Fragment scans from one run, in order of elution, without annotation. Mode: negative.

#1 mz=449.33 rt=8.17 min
217.70 17
413.18 20
449.33 100

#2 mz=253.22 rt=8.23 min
190.02 3
253.22 100

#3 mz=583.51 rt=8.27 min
253.22 100
254.22 12

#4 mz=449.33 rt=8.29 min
126.90 6
449.33 100

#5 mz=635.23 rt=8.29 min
126.90 15
255.23 8
365.16 13
635.23 100

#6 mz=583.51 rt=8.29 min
253.22 100
254.22 14

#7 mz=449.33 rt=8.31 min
449.33 100

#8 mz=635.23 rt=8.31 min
126.90 34
635.23 100

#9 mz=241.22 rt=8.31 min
241.22 100

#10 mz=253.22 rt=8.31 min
123.55 1
253.22 100

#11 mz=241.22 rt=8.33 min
241.22 100

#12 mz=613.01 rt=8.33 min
126.90 22
305.20 10
505.08 15
533.35 16
539.05 12
539.07 14
541.04 14
541.06 21
575.04 16
577.03 27
578.03 10
579.03 19
611.01 18
613.01 100

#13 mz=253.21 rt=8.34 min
101.88 1
235.21 2
253.22 100
253.27 2

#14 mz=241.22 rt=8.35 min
241.22 100

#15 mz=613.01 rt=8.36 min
126.91 37
253.22 22
281.25 33
305.20 26
503.08 26
539.07 48
541.05 19
543.05 23
577.04 60
579.03 35
611.00 21
613.01 100

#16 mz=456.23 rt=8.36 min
126.91 100

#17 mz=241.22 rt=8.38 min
164.98 6
241.22 100

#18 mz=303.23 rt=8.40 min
141.09 33
219.09 47
241.22 36
242.22 32
243.23 40
289.17 40
303.24 100

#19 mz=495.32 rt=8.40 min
126.91 20
363.18 21
416.81 14
495.32 100

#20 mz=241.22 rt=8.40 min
241.22 100

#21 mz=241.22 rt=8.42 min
151.97 10
241.22 100

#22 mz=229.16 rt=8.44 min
228.21 18
229.16 100

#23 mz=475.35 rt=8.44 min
140.98 23
473.38 26
475.35 100

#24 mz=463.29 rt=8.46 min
126.91 10
463.29 100

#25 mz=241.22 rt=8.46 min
241.22 100

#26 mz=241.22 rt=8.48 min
111.67 2
241.19 2
241.22 100

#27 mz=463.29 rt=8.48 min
126.91 24
405.29 12
463.29 100

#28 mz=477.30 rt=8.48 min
271.93 9
477.31 100

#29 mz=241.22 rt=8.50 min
114.49 2
241.22 100

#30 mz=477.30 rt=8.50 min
477.30 100

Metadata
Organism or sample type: Asparagopsis taxiformis
Mass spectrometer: Bruker timsTOF
This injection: time: Fall; sampling year: 2022; material: gametophyte thalli; sample source: sample; temp: 26; chromatography: Reversed phase; Phenomenex Kinetex C18 (50 x 2.1mm,1.7um)
Dataset: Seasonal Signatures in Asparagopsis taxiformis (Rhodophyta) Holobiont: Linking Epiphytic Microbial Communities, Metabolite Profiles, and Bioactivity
